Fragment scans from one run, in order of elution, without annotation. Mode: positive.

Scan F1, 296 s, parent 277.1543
data <- data.frame(mass_to_charge = c(136.076, 204.138, 107.051, 171.113, 119.050, 205.144, 137.080, 114.093, 249.156, 121.068, 277.156, 108.054, 135.066, 113.037, 148.076, 114.046, 126.091, 120.080, 164.077),
  relInt = c(100, 53, 48, 18, 10, 9, 8, 7, 5, 5, 5, 4, 3, 3, 3, 3, 3, 2, 2))

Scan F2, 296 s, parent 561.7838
data <- data.frame(mass_to_charge = c(136.077, 217.134, 230.114, 235.143, 229.155, 245.125, 337.222, 159.094, 263.139, 183.148, 430.717, 236.147, 360.191, 365.219, 120.082, 215.143, 137.079, 244.109, 231.116, 213.089, 218.137, 116.071),
  relInt = c(100, 85, 80, 77, 34, 34, 27, 26, 21, 16, 15, 14, 11, 11, 11, 10, 10, 10, 10, 9, 8, 8))

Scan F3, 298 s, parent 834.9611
data <- data.frame(mass_to_charge = c(229.155, 292.129, 421.171, 834.962, 136.076, 181.097, 624.876, 730.379, 422.174, 617.291, 293.130, 275.101, 625.380, 197.128, 686.396, 230.114, 258.108, 230.157, 169.132, 731.379, 787.399, 310.212),
  relInt = c(100, 92, 88, 79, 35, 30, 27, 26, 21, 20, 19, 15, 15, 15, 15, 13, 13, 11, 10, 10, 10, 10))

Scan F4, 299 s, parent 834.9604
data <- data.frame(mass_to_charge = c(229.154, 292.129, 421.172, 834.963, 136.077, 730.378, 181.097, 422.172, 197.129, 230.112, 244.130, 275.102, 169.133, 230.159, 377.179, 617.293, 624.877, 428.212, 293.131, 625.376, 787.397, 832.454),
  relInt = c(100, 80, 65, 41, 31, 25, 19, 17, 16, 14, 14, 13, 13, 13, 13, 12, 12, 11, 10, 9, 8, 8))

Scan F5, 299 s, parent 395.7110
data <- data.frame(mass_to_charge = c(217.134, 245.128, 136.076, 229.155, 233.129, 261.123, 155.082, 120.082, 302.150, 318.144, 246.130, 218.135, 262.126, 286.176, 290.151, 116.073, 371.207, 387.201, 230.159, 257.125, 348.164, 183.148),
  relInt = c(100, 79, 77, 69, 63, 62, 36, 32, 26, 24, 17, 16, 16, 13, 10, 9, 9, 9, 9, 9, 9, 8))

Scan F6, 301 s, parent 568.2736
data <- data.frame(mass_to_charge = c(186.124, 284.124, 397.206, 214.118, 229.156, 230.115, 344.179, 496.277, 155.082, 369.214, 169.098, 215.139, 141.104, 200.139, 187.127, 272.161, 243.137, 244.133, 127.087, 311.168, 183.111, 227.101),
  relInt = c(100, 65, 34, 27, 27, 25, 21, 18, 17, 17, 16, 14, 14, 13, 13, 13, 11, 11, 11, 11, 11, 11))

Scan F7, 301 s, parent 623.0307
data <- data.frame(mass_to_charge = c(623.030, 540.005, 477.988, 558.016, 475.993, 393.969, 455.987, 413.977, 415.971, 541.007, 229.154, 215.140, 351.961, 331.956, 457.982, 289.943, 287.946, 353.957, 559.016, 373.962, 269.935),
  relInt = c(100, 90, 35, 31, 20, 19, 15, 12, 12, 11, 10, 9, 9, 8, 6, 6, 4, 4, 4, 4, 3))

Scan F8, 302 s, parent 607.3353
data <- data.frame(mass_to_charge = c(230.113, 337.223, 365.217, 213.160, 185.165, 213.088, 231.116, 245.128, 183.149, 136.077, 217.134, 594.324, 252.135, 399.201, 155.082, 376.223, 338.228, 133.062, 581.345, 408.190, 211.144, 261.124),
  relInt = c(100, 22, 18, 13, 12, 11, 10, 8, 8, 7, 6, 6, 6, 6, 6, 4, 4, 4, 4, 3, 3, 3))

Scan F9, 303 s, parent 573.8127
data <- data.frame(mass_to_charge = c(474.744, 475.245, 171.150, 426.217, 344.180, 199.145, 475.747, 426.719, 227.102, 425.209, 455.266, 217.133, 199.109, 342.179, 245.127, 486.268, 472.291, 172.152, 476.249, 425.711, 326.170, 195.114),
  relInt = c(100, 56, 42, 29, 21, 19, 18, 14, 13, 10, 9, 8, 7, 7, 6, 6, 4, 4, 4, 4, 4, 4))

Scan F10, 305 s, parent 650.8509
data <- data.frame(mass_to_charge = c(230.113, 201.124, 300.191, 365.218, 337.222, 231.115, 594.323, 173.129, 213.086, 609.339, 244.129, 183.149, 463.253, 245.128, 399.202, 217.134, 595.327, 202.126, 301.195, 252.133, 133.062, 338.227),
  relInt = c(100, 28, 23, 20, 19, 11, 11, 9, 8, 8, 7, 6, 5, 5, 5, 4, 4, 4, 4, 4, 4, 4))

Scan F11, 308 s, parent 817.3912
data <- data.frame(mass_to_charge = c(727.218, 629.239, 728.220, 244.130, 630.240, 808.490, 817.392, 680.400, 259.092, 228.171, 129.103, 580.166, 230.114, 581.329, 482.188, 229.158, 353.143, 587.320, 277.104, 768.401, 226.116, 148.061),
  relInt = c(100, 53, 29, 26, 17, 15, 13, 13, 13, 13, 12, 12, 11, 10, 9, 9, 8, 7, 7, 7, 6, 6))

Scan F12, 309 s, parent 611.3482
data <- data.frame(mass_to_charge = c(245.113, 296.197, 583.322, 246.116, 197.129, 455.265, 342.183, 395.265, 229.154, 169.134, 584.326, 492.319, 355.161, 472.294, 209.092, 555.329, 427.270, 247.114, 456.266, 148.061, 217.133, 297.201),
  relInt = c(100, 19, 17, 12, 12, 10, 9, 8, 7, 7, 6, 5, 5, 4, 4, 3, 3, 3, 3, 3, 3, 3))

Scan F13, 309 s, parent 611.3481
data <- data.frame(mass_to_charge = c(245.113, 296.196, 583.325, 197.129, 246.117, 455.264, 342.181, 395.264, 169.134, 584.329, 229.155, 355.160, 492.319, 209.093, 456.265, 427.269, 472.292, 247.114, 555.333, 120.082, 401.186, 367.269),
  relInt = c(100, 19, 16, 15, 12, 12, 10, 10, 7, 6, 6, 5, 5, 4, 4, 4, 4, 4, 4, 4, 3, 3))

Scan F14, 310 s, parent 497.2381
data <- data.frame(mass_to_charge = c(116.072, 136.077, 233.129, 358.135, 230.076, 261.122, 247.103, 183.150, 243.110, 185.055, 351.202, 341.106, 279.134, 443.155, 266.115, 226.084, 243.148, 248.140, 276.134, 340.126, 390.172, 323.101),
  relInt = c(100, 62, 61, 53, 48, 23, 23, 21, 20, 16, 15, 14, 14, 14, 14, 13, 13, 12, 12, 12, 11, 10))

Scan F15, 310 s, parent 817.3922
data <- data.frame(mass_to_charge = c(727.218, 244.130, 629.242, 728.222, 229.155, 630.241, 808.498, 259.093, 580.161, 129.105, 245.128, 228.173, 215.139, 680.397, 656.326, 230.114, 353.148, 815.435, 277.102, 581.328, 587.313, 211.144),
  relInt = c(100, 76, 64, 35, 23, 19, 16, 16, 15, 14, 12, 12, 12, 12, 10, 10, 10, 10, 10, 9, 9, 8))

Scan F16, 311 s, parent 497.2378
data <- data.frame(mass_to_charge = c(116.072, 358.135, 233.129, 136.077, 230.078, 247.104, 261.123, 243.148, 185.056, 279.133, 443.155, 340.125, 341.109, 248.140, 488.178, 243.109, 359.136, 276.132, 226.083, 202.080, 330.140, 460.183),
  relInt = c(100, 59, 57, 53, 42, 28, 24, 19, 19, 18, 14, 14, 13, 13, 12, 12, 11, 11, 11, 10, 10, 10))

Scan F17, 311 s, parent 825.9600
data <- data.frame(mass_to_charge = c(344.181, 725.419, 583.324, 707.408, 726.425, 227.103, 345.184, 230.113, 626.351, 708.407, 331.161, 296.197, 395.264, 584.325, 496.311, 430.228, 527.285, 608.339, 199.110, 472.239, 247.128, 727.426),
  relInt = c(100, 57, 28, 23, 22, 21, 17, 16, 15, 11, 11, 10, 9, 8, 8, 7, 7, 6, 6, 6, 5, 5))

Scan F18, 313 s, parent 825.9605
data <- data.frame(mass_to_charge = c(344.181, 725.419, 583.324, 227.102, 726.422, 707.409, 345.184, 626.351, 230.114, 331.159, 395.264, 584.327, 296.195, 708.410, 496.311, 430.228, 608.343, 199.107, 229.119, 472.239, 627.353, 197.128),
  relInt = c(100, 52, 32, 24, 23, 21, 18, 16, 14, 13, 12, 12, 11, 11, 8, 7, 6, 6, 6, 6, 5, 5))

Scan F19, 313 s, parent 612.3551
data <- data.frame(mass_to_charge = c(344.181, 199.144, 245.116, 583.324, 227.103, 171.150, 342.180, 455.264, 199.109, 584.325, 229.120, 229.153, 197.129, 472.291, 345.187, 296.198, 555.328, 200.144, 298.210, 228.107, 217.133, 358.212),
  relInt = c(100, 91, 69, 61, 49, 47, 30, 25, 25, 23, 19, 18, 16, 16, 15, 15, 15, 14, 14, 10, 10, 9))

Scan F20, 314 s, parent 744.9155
data <- data.frame(mass_to_charge = c(229.155, 437.202, 169.134, 409.207, 338.134, 550.287, 438.205, 230.158, 686.398, 197.129, 607.310, 625.377, 624.877, 410.210, 367.232, 339.137, 551.290, 687.401, 526.817, 530.297, 310.212, 441.306),
  relInt = c(100, 69, 37, 36, 30, 21, 15, 14, 12, 11, 10, 10, 9, 9, 6, 6, 6, 5, 5, 5, 5, 4))

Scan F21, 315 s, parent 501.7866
data <- data.frame(mass_to_charge = c(229.155, 185.165, 383.227, 245.128, 217.134, 136.077, 213.161, 155.082, 286.175, 399.202, 233.127, 261.122, 230.158, 183.149, 384.231, 120.082, 218.138, 408.193, 186.169, 127.089, 287.180, 302.148),
  relInt = c(100, 46, 37, 36, 33, 33, 29, 22, 22, 15, 12, 11, 10, 9, 7, 7, 6, 6, 6, 6, 6, 5))

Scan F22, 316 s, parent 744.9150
data <- data.frame(mass_to_charge = c(229.155, 437.202, 169.134, 409.208, 338.134, 550.286, 438.206, 230.157, 197.128, 686.400, 607.309, 624.878, 625.376, 410.211, 551.292, 339.135, 526.818, 310.212, 687.402, 530.297, 522.290, 527.319),
  relInt = c(100, 64, 40, 37, 32, 21, 16, 13, 11, 10, 9, 8, 7, 7, 6, 5, 5, 5, 4, 4, 4, 4))

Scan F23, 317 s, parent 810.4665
data <- data.frame(mass_to_charge = c(360.190, 361.193, 263.139, 459.260, 638.350, 200.139, 362.195, 215.139, 229.155, 197.130, 228.135),
  relInt = c(100, 22, 15, 6, 4, 3, 3, 3, 3, 3, 2))

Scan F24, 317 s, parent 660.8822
data <- data.frame(mass_to_charge = c(344.181, 227.103, 296.196, 583.323, 199.108, 197.129, 345.185, 455.265, 229.119, 395.265, 342.181, 169.135, 247.130, 584.327, 492.318, 326.170, 245.118, 427.269, 242.150, 297.199, 229.154, 472.292),
  relInt = c(100, 49, 33, 29, 22, 22, 19, 15, 15, 15, 13, 9, 9, 9, 7, 7, 6, 6, 6, 5, 5, 5))

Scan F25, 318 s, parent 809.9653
data <- data.frame(mass_to_charge = c(360.191, 361.194, 263.138, 362.198, 200.141, 245.114, 459.257, 638.351, 264.142, 228.134, 229.152, 197.131),
  relInt = c(100, 22, 14, 4, 4, 4, 4, 4, 3, 3, 3, 3))

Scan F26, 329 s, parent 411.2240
data <- data.frame(mass_to_charge = c(169.134, 215.139, 197.129, 367.233, 195.077, 213.087, 272.160, 338.133, 167.082, 155.082, 241.082, 409.207, 310.211, 127.088, 170.138, 254.148, 216.143, 368.238, 339.238, 292.128, 385.241, 198.133),
  relInt = c(100, 71, 45, 38, 27, 25, 24, 24, 23, 20, 18, 15, 12, 11, 9, 8, 8, 7, 7, 6, 5, 5))

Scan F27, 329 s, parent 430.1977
data <- data.frame(mass_to_charge = c(380.663, 197.129, 430.196, 225.125, 310.158, 381.168, 215.140, 205.082, 187.070, 316.143, 423.195, 330.137, 116.071, 381.668, 287.157, 365.674, 340.151, 261.129, 145.064, 198.129, 270.135, 166.085),
  relInt = c(100, 63, 45, 34, 32, 28, 25, 17, 14, 14, 13, 11, 11, 10, 10, 10, 10, 9, 9, 9, 9, 8))

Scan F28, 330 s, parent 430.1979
data <- data.frame(mass_to_charge = c(380.662, 197.129, 430.197, 381.165, 316.141, 205.083, 310.161, 225.124, 215.139, 120.082, 383.200, 166.088, 213.086, 198.131, 155.083, 340.159, 381.674, 330.145, 169.134, 287.155, 423.187, 310.664),
  relInt = c(100, 82, 51, 45, 43, 43, 39, 30, 22, 20, 19, 17, 17, 15, 14, 13, 13, 12, 12, 12, 12, 11))

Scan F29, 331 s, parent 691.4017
data <- data.frame(mass_to_charge = c(215.140, 344.180, 583.323, 478.266, 272.159, 227.103, 584.332, 199.108, 229.154, 455.263, 393.246, 342.183, 421.242, 280.165, 345.185, 411.186, 209.097, 245.113, 211.144, 229.121, 479.261, 155.082),
  relInt = c(100, 86, 69, 63, 61, 35, 32, 30, 29, 28, 27, 25, 24, 21, 18, 17, 16, 15, 15, 15, 15, 14))

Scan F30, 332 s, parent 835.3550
data <- data.frame(mass_to_charge = c(244.166, 773.354, 755.342, 774.360, 380.181, 835.359, 511.224, 245.168, 245.116, 226.155, 775.355, 756.349, 365.117, 336.190, 229.156, 268.060, 217.134, 488.285, 215.138, 147.117, 437.206, 512.186),
  relInt = c(100, 79, 41, 31, 24, 23, 21, 19, 18, 16, 15, 15, 13, 12, 11, 10, 9, 9, 9, 9, 9, 8))

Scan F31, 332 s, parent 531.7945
data <- data.frame(mass_to_charge = c(215.140, 272.161, 229.156, 169.133, 183.113, 308.198, 197.129, 216.144, 275.172, 356.160, 409.245, 286.153, 195.113, 391.230, 183.150, 284.125, 519.296, 244.132, 312.191, 426.266, 231.115, 294.177),
  relInt = c(100, 35, 34, 27, 18, 14, 13, 11, 10, 9, 9, 8, 8, 8, 8, 7, 7, 7, 6, 6, 6, 6))

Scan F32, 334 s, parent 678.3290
data <- data.frame(mass_to_charge = c(229.155, 534.219, 440.251, 212.103, 199.073, 647.301, 230.158, 270.107, 167.083, 185.091, 516.209, 309.142, 244.130, 535.222, 183.149, 436.177, 648.309, 343.193, 242.113, 367.160, 423.225, 419.192),
  relInt = c(100, 22, 20, 19, 18, 14, 12, 12, 9, 8, 7, 7, 6, 6, 6, 5, 5, 5, 5, 4, 4, 4))

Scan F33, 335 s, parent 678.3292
data <- data.frame(mass_to_charge = c(229.154, 534.218, 440.250, 199.071, 212.104, 230.158, 647.301, 270.108, 244.127, 535.222, 367.161, 167.083, 516.214, 185.094, 648.306, 619.303, 242.113, 314.148, 157.099, 583.254, 309.147, 419.195),
  relInt = c(100, 27, 23, 22, 18, 15, 13, 10, 8, 8, 7, 7, 6, 6, 6, 5, 5, 5, 4, 4, 4, 4))

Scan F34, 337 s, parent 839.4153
data <- data.frame(mass_to_charge = c(284.124, 643.328, 397.205, 245.113, 369.213, 644.330, 496.276, 229.153, 480.204, 285.129, 256.127, 497.286, 398.204, 155.082, 247.128, 583.319, 468.287, 183.149, 215.141, 212.105, 440.253, 227.108),
  relInt = c(100, 86, 71, 36, 33, 28, 24, 19, 18, 14, 13, 12, 11, 10, 10, 10, 9, 9, 8, 8, 8, 7))

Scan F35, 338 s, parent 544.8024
data <- data.frame(mass_to_charge = c(244.128, 169.135, 229.154, 245.118, 147.079, 197.130, 437.202, 227.103, 296.195, 207.116, 338.132, 198.125, 409.209, 130.090, 342.175, 267.130, 409.280, 455.260, 188.076, 229.069, 201.123, 166.084),
  relInt = c(100, 33, 26, 25, 24, 22, 19, 18, 16, 16, 15, 14, 13, 13, 11, 11, 10, 9, 9, 9, 9, 9))

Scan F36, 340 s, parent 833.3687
data <- data.frame(mass_to_charge = c(260.125, 411.187, 340.150, 383.191, 136.076, 412.189, 261.128, 185.092, 225.124, 574.249, 423.187, 326.206, 341.154, 197.128, 546.254, 244.129, 229.156, 575.250, 242.114, 163.070, 384.198, 157.102),
  relInt = c(100, 45, 30, 19, 12, 10, 10, 8, 7, 6, 6, 5, 5, 5, 5, 5, 4, 4, 4, 4, 4, 3))

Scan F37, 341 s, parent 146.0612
data <- data.frame(mass_to_charge = c(118.067, 117.059, 119.070, 146.060, 128.053),
  relInt = c(100, 74, 12, 4, 2))

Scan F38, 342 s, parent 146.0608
data <- data.frame(mass_to_charge = c(117.059, 118.067, 119.069, 146.063, 129.048, 100.102, 142.027),
  relInt = c(100, 98, 30, 12, 4, 4, 4))

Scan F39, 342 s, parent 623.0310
data <- data.frame(mass_to_charge = c(540.006, 623.032, 477.989, 558.017, 475.994, 393.971, 455.988, 415.971, 413.977, 541.009, 331.954, 351.962, 289.942, 478.991, 457.979, 373.967, 287.951, 269.935, 559.013, 329.957),
  relInt = c(100, 99, 37, 31, 21, 21, 19, 14, 12, 12, 11, 9, 6, 5, 5, 5, 4, 4, 4, 4))

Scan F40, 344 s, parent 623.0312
data <- data.frame(mass_to_charge = c(623.032, 540.006, 477.988, 558.017, 475.993, 393.971, 455.986, 415.973, 413.975, 541.009, 331.953, 351.958, 289.943, 457.983, 559.018, 478.985, 527.194, 290.929, 353.957, 395.971, 329.957, 287.946),
  relInt = c(100, 91, 35, 25, 18, 18, 16, 13, 13, 10, 10, 8, 6, 4, 4, 4, 4, 4, 4, 4, 4, 3))

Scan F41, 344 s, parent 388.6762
data <- data.frame(mass_to_charge = c(203.103, 197.129, 136.077, 340.149, 225.123, 159.079, 185.092, 341.153, 198.131, 204.105, 226.128, 137.080, 383.192, 187.072, 312.156, 229.116, 207.112, 129.068, 294.145, 141.070, 366.165, 106.052),
  relInt = c(100, 100, 78, 50, 47, 10, 10, 10, 10, 7, 6, 6, 6, 6, 5, 5, 4, 4, 3, 3, 3, 3))

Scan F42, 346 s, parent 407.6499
data <- data.frame(mass_to_charge = c(197.129, 364.134, 342.132, 204.140, 247.083, 407.652, 203.101, 225.123, 198.129, 238.076, 293.145, 325.121, 136.077, 406.129, 141.066, 398.651, 345.073, 231.112, 358.081, 296.090, 324.124, 129.066),
  relInt = c(100, 54, 50, 32, 26, 21, 21, 20, 18, 16, 16, 14, 12, 11, 10, 10, 10, 8, 8, 8, 8, 8))

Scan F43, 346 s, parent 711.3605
data <- data.frame(mass_to_charge = c(428.214, 331.161, 429.217, 323.172, 229.154, 673.337, 599.316, 698.389, 617.329, 226.118, 244.131, 419.228, 278.150, 212.139, 674.345, 296.161, 120.080, 575.280, 699.391, 332.162, 440.244, 294.184),
  relInt = c(100, 27, 22, 21, 20, 20, 14, 14, 12, 12, 11, 11, 9, 9, 9, 8, 7, 7, 7, 7, 7, 7))

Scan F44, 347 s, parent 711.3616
data <- data.frame(mass_to_charge = c(428.213, 229.154, 331.160, 429.215, 323.170, 673.337, 698.389, 709.319, 599.325, 212.138, 699.387, 391.233, 226.119, 419.229, 674.340, 314.135, 278.148, 296.157, 294.183, 440.249, 526.273, 617.328),
  relInt = c(100, 24, 23, 22, 21, 18, 17, 15, 11, 10, 9, 9, 8, 7, 7, 7, 7, 7, 7, 6, 6, 6))

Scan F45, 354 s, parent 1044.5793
data <- data.frame(mass_to_charge = c(245.113, 827.429, 583.323, 828.436, 246.118, 373.170, 355.161, 584.321, 829.444, 229.154, 1033.615, 455.267, 926.503, 356.132, 509.240, 695.292, 638.282, 213.120, 673.300, 556.332, 638.352, 360.186),
  relInt = c(100, 26, 25, 21, 17, 14, 6, 5, 5, 4, 4, 4, 4, 3, 3, 3, 3, 3, 3, 3, 3, 3))

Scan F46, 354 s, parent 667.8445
data <- data.frame(mass_to_charge = c(341.181, 244.130, 622.027, 229.153, 342.185, 665.321, 245.131, 526.265, 278.149, 599.320, 195.112, 296.155, 391.232, 419.223, 147.075, 286.177, 395.222, 211.146, 377.212, 326.209, 268.166, 279.125),
  relInt = c(100, 87, 26, 21, 21, 17, 15, 11, 10, 9, 9, 9, 8, 7, 6, 6, 6, 6, 6, 6, 6, 5))

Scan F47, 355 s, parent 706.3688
data <- data.frame(mass_to_charge = c(230.114, 411.223, 365.217, 337.221, 383.228, 594.324, 609.343, 231.116, 574.287, 312.155, 384.230, 412.228, 610.345, 183.149, 644.012, 245.123, 366.222, 595.332, 252.136, 217.135, 294.146, 338.225),
  relInt = c(100, 40, 22, 17, 16, 16, 12, 11, 10, 8, 8, 7, 7, 6, 6, 6, 6, 6, 5, 5, 5, 4))

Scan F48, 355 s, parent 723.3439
data <- data.frame(mass_to_charge = c(229.155, 440.251, 212.102, 439.294, 289.103, 230.155, 360.139, 534.220, 440.293, 280.203, 441.252, 535.225, 343.198, 379.193, 673.283, 146.081, 423.223, 647.302, 411.184, 213.110, 230.113, 244.127),
  relInt = c(100, 37, 26, 19, 17, 15, 15, 13, 10, 10, 7, 7, 7, 6, 6, 5, 5, 5, 5, 5, 4, 4))

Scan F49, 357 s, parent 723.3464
data <- data.frame(mass_to_charge = c(229.155, 440.250, 212.103, 534.221, 289.104, 360.140, 439.296, 230.158, 441.253, 343.197, 647.311, 314.146, 673.289, 535.224, 167.082, 183.150, 146.082, 309.145, 184.108, 526.211, 261.106, 379.200),
  relInt = c(100, 31, 23, 18, 14, 14, 12, 11, 9, 8, 6, 5, 5, 5, 5, 5, 5, 5, 4, 4, 4, 4))

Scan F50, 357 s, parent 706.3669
data <- data.frame(mass_to_charge = c(230.115, 411.224, 383.227, 231.116, 337.222, 365.219, 594.321, 644.015, 609.336, 312.156, 412.226, 213.088, 229.155, 120.083, 574.284, 294.137, 245.120, 366.221, 595.324, 338.228, 240.170, 384.228),
  relInt = c(100, 32, 22, 18, 17, 17, 14, 14, 11, 11, 8, 7, 7, 7, 6, 6, 6, 6, 6, 5, 5, 5))

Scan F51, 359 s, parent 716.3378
data <- data.frame(mass_to_charge = c(229.153, 275.088, 346.126, 230.153, 440.253, 534.231, 212.103, 230.110, 244.130, 647.303, 428.211, 215.137, 217.119, 373.160, 102.060, 451.197, 326.213, 342.244, 363.169, 326.177, 286.115, 516.207),
  relInt = c(100, 19, 16, 16, 14, 12, 12, 12, 11, 10, 10, 9, 8, 6, 6, 6, 6, 6, 6, 6, 5, 5))

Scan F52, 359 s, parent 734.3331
data <- data.frame(mass_to_charge = c(229.154, 440.248, 244.130, 644.018, 173.090, 230.112, 360.135, 289.103, 734.329, 622.026, 212.102, 211.146, 245.112, 290.110, 213.131, 186.126, 308.196, 732.300, 326.202, 731.389, 344.189, 195.114),
  relInt = c(100, 22, 21, 20, 18, 17, 16, 14, 13, 13, 12, 10, 10, 10, 10, 9, 9, 9, 9, 9, 8, 8))

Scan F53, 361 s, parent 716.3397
data <- data.frame(mass_to_charge = c(229.153, 230.115, 275.087, 440.251, 212.101, 244.131, 326.207, 384.213, 271.130, 245.119, 364.184, 346.123, 385.213, 136.078, 187.109, 230.155, 534.216, 332.150, 211.141, 428.220, 132.066, 231.112),
  relInt = c(100, 43, 27, 16, 16, 15, 15, 14, 14, 14, 13, 12, 12, 12, 12, 11, 11, 10, 10, 8, 8, 8))

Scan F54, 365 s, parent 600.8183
data <- data.frame(mass_to_charge = c(383.227, 229.155, 411.219, 286.177, 247.120, 245.126, 183.149, 217.134, 326.206, 275.115, 312.153, 360.187, 211.142, 384.231, 230.156, 294.145, 530.302, 136.078, 244.131, 155.083, 399.205, 574.279),
  relInt = c(100, 82, 31, 30, 22, 21, 20, 18, 17, 16, 15, 15, 14, 14, 12, 12, 10, 10, 10, 9, 8, 8))

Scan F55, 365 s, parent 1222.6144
data <- data.frame(mass_to_charge = c(1222.623, 229.156, 384.229, 440.258, 383.226, 628.357, 627.348, 245.114, 412.184, 342.182, 181.171, 553.232, 769.355, 1219.568, 611.364, 659.268, 530.304, 991.154, 166.089, 221.071, 928.354, 215.141),
  relInt = c(100, 12, 10, 8, 7, 6, 6, 6, 5, 5, 5, 5, 4, 4, 4, 4, 4, 4, 4, 4, 4, 4))

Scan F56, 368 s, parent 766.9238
data <- data.frame(mass_to_charge = c(344.180, 508.275, 409.207, 583.324, 607.344, 227.100, 509.280, 229.154, 584.324, 381.212, 480.277, 345.183, 410.206, 310.137, 169.136, 455.264, 608.345, 268.202, 342.182, 199.108, 486.267, 555.330),
  relInt = c(100, 80, 69, 58, 42, 32, 32, 27, 24, 22, 21, 19, 17, 15, 15, 13, 12, 11, 10, 10, 10, 10))

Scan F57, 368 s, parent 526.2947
data <- data.frame(mass_to_charge = c(245.113, 342.179, 455.265, 197.163, 246.119, 343.186, 523.249, 524.259, 120.083, 225.157, 217.132, 159.091, 411.173, 230.114, 456.269, 229.159, 427.267, 227.100, 340.146, 410.167, 198.171, 359.214),
  relInt = c(100, 35, 30, 21, 20, 18, 15, 14, 13, 13, 12, 11, 11, 11, 10, 9, 9, 9, 7, 7, 7, 7))

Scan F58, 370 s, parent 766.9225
data <- data.frame(mass_to_charge = c(344.181, 508.276, 409.207, 583.328, 227.103, 607.345, 509.278, 381.214, 229.156, 169.133, 410.211, 584.321, 480.277, 229.119, 310.138, 455.269, 342.180, 345.188, 199.108, 608.351, 296.195, 197.126),
  relInt = c(100, 92, 88, 57, 38, 32, 28, 28, 23, 20, 19, 19, 17, 15, 14, 14, 13, 13, 12, 11, 10, 9))

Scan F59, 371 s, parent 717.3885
data <- data.frame(mass_to_charge = c(245.114, 508.276, 583.324, 409.207, 381.213, 584.325, 480.280, 509.276, 246.116, 310.141, 455.265, 607.343, 410.211, 169.134, 229.156, 342.185, 296.196, 244.129, 292.128, 608.342, 197.132, 355.164),
  relInt = c(100, 45, 36, 30, 15, 14, 14, 12, 12, 11, 11, 11, 9, 8, 6, 6, 6, 5, 5, 5, 5, 5))

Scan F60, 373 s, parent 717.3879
data <- data.frame(mass_to_charge = c(245.113, 409.208, 508.279, 583.323, 381.214, 584.330, 607.351, 310.136, 480.280, 455.265, 246.116, 342.182, 229.154, 509.282, 169.136, 410.208, 197.129, 472.294, 244.131, 682.392, 296.194, 555.328),
  relInt = c(100, 44, 36, 34, 14, 13, 13, 13, 12, 12, 11, 11, 10, 9, 8, 8, 5, 5, 5, 5, 5, 5))

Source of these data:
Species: Cutibacterium acnes
Instrument: maXis
Preparation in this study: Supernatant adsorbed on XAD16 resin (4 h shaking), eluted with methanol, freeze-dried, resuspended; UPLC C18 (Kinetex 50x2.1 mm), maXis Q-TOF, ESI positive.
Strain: KPA171202
Setting: anaerobic culture
Material: culture supernatant XAD16 extract
Treatment: monoculture
Method: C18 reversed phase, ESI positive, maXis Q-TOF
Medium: BHI liquid medium
Study: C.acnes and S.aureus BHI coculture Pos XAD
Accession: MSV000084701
